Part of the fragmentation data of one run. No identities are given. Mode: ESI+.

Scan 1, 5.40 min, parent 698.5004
m/z	Height (%)
119.0844	13
385.2925	6
413.3260	3
514.4638	12
515.4615	59
521.1501	6
594.1625	9
594.1839	6
638.1614	75
638.4307	6
639.4594	100
653.4378	47
656.1751	10
656.2012	5

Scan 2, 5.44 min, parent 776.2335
m/z	Height (%)
73.0486	1
147.0652	2
149.0451	1
167.0557	1
207.0317	3
221.0836	2
223.0634	11
266.9992	10
281.0512	28
297.0822	11
315.0929	1
324.9878	1
326.9659	1
341.0182	24
355.0699	61
371.1014	67
389.1129	5
415.0368	5
429.0894	37
445.1198	38
503.1065	26
519.1387	10
593.1586	1
617.1819	1
725.1608	2
741.1964	27
773.7469	1
776.2308	100

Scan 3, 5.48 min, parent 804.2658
m/z	Height (%)
184.0735	56
185.0763	3
219.1739	23
220.1763	26
221.1799	13
222.1839	3
413.2681	13
414.2668	15
744.1366	3
786.5507	4
786.6208	4
787.5271	21
804.2670	100

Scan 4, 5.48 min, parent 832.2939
m/z	Height (%)
74.0981	15
184.0731	10
208.0017	9
575.2921	2
616.1530	6
616.1968	4
647.4873	20
649.5060	8
649.5330	2
723.5400	6
728.1087	4
745.4661	8
772.1144	15
773.5112	22
815.4484	2
815.5310	9
832.2975	100

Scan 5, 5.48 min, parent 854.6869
m/z	Height (%)
149.0247	16
184.0778	7
279.1480	16
391.2869	100
429.3549	5
429.3752	33
445.3673	4
447.3454	12
470.3718	21
577.5048	2
631.4165	7
723.5451	22
767.4814	13
795.5162	3
796.5117	3
837.5787	8
854.6944	30

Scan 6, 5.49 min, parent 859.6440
m/z	Height (%)
59.0638	2
413.2680	100
469.3272	2
469.3627	15
616.1746	1
797.4868	4
799.5020	2
799.5204	3

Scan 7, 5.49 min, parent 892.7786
m/z	Height (%)
165.0915	11
327.2913	4
328.2906	3
329.2924	2
429.3724	18
446.4062	5
613.5208	22
614.5236	28
615.5284	100
807.4996	2
830.5236	2
875.5557	26

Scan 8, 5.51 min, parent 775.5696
m/z	Height (%)
125.0003	1
184.0727	19
185.0748	1
339.2915	3
355.0699	1
371.1051	1
614.1758	1
616.1764	11
715.2740	1
715.4742	1
757.5690	1
775.5692	100

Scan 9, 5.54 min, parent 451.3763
m/z	Height (%)
57.0695	2
59.0631	7
60.0618	3
60.0699	2
71.0879	7
151.0699	2
151.0829	1
163.0764	2
165.0906	6
205.1170	4
229.1608	1
265.1817	7
289.2197	7
293.2064	5
307.2307	14
335.2645	7
352.3576	5
373.3082	4
391.3197	12
392.3628	9
409.3279	7
409.3428	6
433.3625	4
433.4036	4
451.3798	100

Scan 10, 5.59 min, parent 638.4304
m/z	Height (%)
88.0754	1
88.1131	25
215.1420	1
223.0496	1
271.2073	1
279.1179	2
335.1734	2
453.1011	1
453.1241	1
509.1831	9
523.4774	1
565.2524	6
621.3124	34
621.3635	1
638.4327	100

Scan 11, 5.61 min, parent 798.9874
m/z	Height (%)
184.0715	100
184.0886	14
391.2753	66
429.3746	21
614.5217	92

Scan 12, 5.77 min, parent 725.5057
m/z	Height (%)
59.0621	3
184.0715	2
297.1657	6
335.1289	8
520.5040	4
541.4768	4
542.4905	63
666.4811	100

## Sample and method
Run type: pooled QC
Method: positive mode
Data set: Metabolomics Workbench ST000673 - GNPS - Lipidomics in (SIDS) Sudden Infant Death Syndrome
